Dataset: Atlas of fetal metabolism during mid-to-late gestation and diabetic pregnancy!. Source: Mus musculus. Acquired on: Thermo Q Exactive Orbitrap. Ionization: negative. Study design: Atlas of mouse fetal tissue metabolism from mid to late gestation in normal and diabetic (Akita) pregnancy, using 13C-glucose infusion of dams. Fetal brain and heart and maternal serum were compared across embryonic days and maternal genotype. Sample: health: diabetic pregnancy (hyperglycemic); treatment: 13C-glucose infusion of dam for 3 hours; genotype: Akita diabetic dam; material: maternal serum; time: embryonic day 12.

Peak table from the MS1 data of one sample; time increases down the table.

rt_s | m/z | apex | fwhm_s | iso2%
340 | 410.1236 | 4.7e5 | 55 | -
340 | 303.0100 | 3.9e5 | 55 | -
340 | 182.9711 | 9.6e4 | 163 | -
340 | 233.0766 | 6.9e4 | 31 | -
340 | 353.0395 | 5.6e4 | 28 | -
340 | 137.0259 | 3.6e4 | 118 | -
340 | 413.0444 | 3.4e4 | 27 | -
340 | 324.9919 | 3.2e4 | 31 | -
340 | 381.0801 | 2.6e4 | 28 | -
340 | 428.0517 | 2.3e4 | 27 | -
340 | 116.9054 | 1.6e4 | 21 | -
343 | 199.1117 | 3.6e5 | 21 | -
343 | 239.5655 | 1.8e5 | 28 | -
343 | 480.1380 | 1.8e5 | 28 | -
343 | 443.0444 | 1.3e5 | 46 | -
343 | 183.0273 | 1.2e5 | 19 | -
343 | 116.1029 | 5.7e4 | 30 | -
343 | 191.0873 | 5.1e4 | 15 | -
343 | 165.0752 | 4.6e4 | 28 | -
343 | 129.0334 | 3.4e4 | 34 | -
343 | 459.0187 | 3.4e4 | 30 | -
343 | 603.0130 | 3.3e4 | 25 | -
343 | 618.1527 | 2.6e4 | 40 | -
343 | 143.0446 | 2.6e4 | 40 | -
343 | 253.0918 | 2.2e4 | 53 | -
343 | 432.1049 | 2.1e4 | 25 | -
343 | 172.9968 | 1.9e4 | 22 | -
343 | 814.2035 | 1.8e4 | 25 | -
346 | 433.1208 | 2.0e5 | 28 | 11
346 | 265.0084 | 1.3e5 | 55 | -
346 | 379.0994 | 7.8e4 | 25 | -
346 | 261.0110 | 7.2e4 | 34 | -
346 | 388.0795 | 6.5e4 | 34 | -
346 | 632.1486 | 6.3e4 | 49 | -
346 | 581.0307 | 4.6e4 | 43 | -
346 | 93.0161 | 3.9e4 | 257 | -
346 | 94.9890 | 3.3e4 | 58 | -
346 | 293.0623 | 2.4e4 | 31 | -
346 | 621.2102 | 2.3e4 | 19 | -
346 | 422.1416 | 2.2e4 | 31 | -
346 | 129.9986 | 2.0e4 | 50 | -
346 | 298.9551 | 1.9e4 | 12 | -
346 | 168.0568 | 1.9e4 | 44 | -
346 | 253.2161 | 1.6e4 | 56 | -
349 | 199.0071 | 2.9e5 | 25 | -
349 | 420.1258 | 1.6e5 | 34 | -
349 | 168.0763 | 1.5e5 | 31 | -
349 | 450.9782 | 1.3e5 | 22 | -
349 | 122.9741 | 6.8e4 | 65 | -
349 | 377.0836 | 6.3e4 | 18 | -
349 | 199.0593 | 5.2e4 | 15 | -
349 | 437.1674 | 4.6e4 | 28 | -
349 | 417.1511 | 4.0e4 | 22 | -
349 | 378.0613 | 3.1e4 | 25 | -
349 | 784.1468 | 2.9e4 | 25 | -
349 | 351.0697 | 2.9e4 | 22 | -
349 | 349.0890 | 2.7e4 | 31 | -
349 | 326.9826 | 2.5e4 | 18 | -
349 | 286.9901 | 2.5e4 | 22 | -
349 | 131.0698 | 2.4e4 | 50 | -
349 | 245.0654 | 2.3e4 | 37 | -
349 | 402.9689 | 2.2e4 | 18 | -
349 | 305.0003 | 2.1e4 | 19 | -
349 | 318.9950 | 2.1e4 | 15 | -
349 | 441.0812 | 2.0e4 | 22 | -
349 | 465.0258 | 1.9e4 | 12 | -
349 | 171.1206 | 1.6e4 | 44 | -
349 | 129.0126 | 1.5e4 | 28 | -
352 | 294.9921 | 3.3e5 | 37 | 6
352 | 105.0177 | 2.3e5 | 28 | -
352 | 380.9870 | 2.0e5 | 31 | -
352 | 372.9690 | 1.7e5 | 25 | -
352 | 331.0897 | 1.6e5 | 18 | -
352 | 217.1067 | 1.5e5 | 31 | -
352 | 187.1073 | 1.5e5 | 28 | -
352 | 293.9959 | 9.7e4 | 31 | -
352 | 249.0062 | 9.7e4 | 25 | -
352 | 190.9907 | 4.7e4 | 31 | -
352 | 379.9907 | 4.3e4 | 34 | -
352 | 371.9728 | 4.3e4 | 25 | -
352 | 182.9507 | 3.7e4 | 40 | -
352 | 140.9846 | 3.5e4 | 46 | -
352 | 458.9640 | 2.8e4 | 25 | -
352 | 111.0072 | 2.7e4 | 72 | -
352 | 453.1362 | 2.6e4 | 22 | -
352 | 249.1484 | 2.5e4 | 68 | -
352 | 155.0004 | 2.5e4 | 22 | -
352 | 108.0277 | 2.2e4 | 28 | -
352 | 129.0022 | 2.1e4 | 25 | -
352 | 127.0384 | 1.4e4 | 18 | -
355 | 402.0917 | 1.7e5 | 16 | -
355 | 353.0715 | 1.0e5 | 18 | -
355 | 199.1127 | 9.9e4 | 16 | -
355 | 199.0633 | 6.9e4 | 18 | -
355 | 304.0098 | 4.4e4 | 62 | -
355 | 424.0735 | 3.8e4 | 16 | -
355 | 114.0415 | 3.2e4 | 25 | -
355 | 94.9543 | 3.0e4 | 121 | -
355 | 514.0965 | 2.9e4 | 34 | -
355 | 114.0220 | 2.6e4 | 25 | -
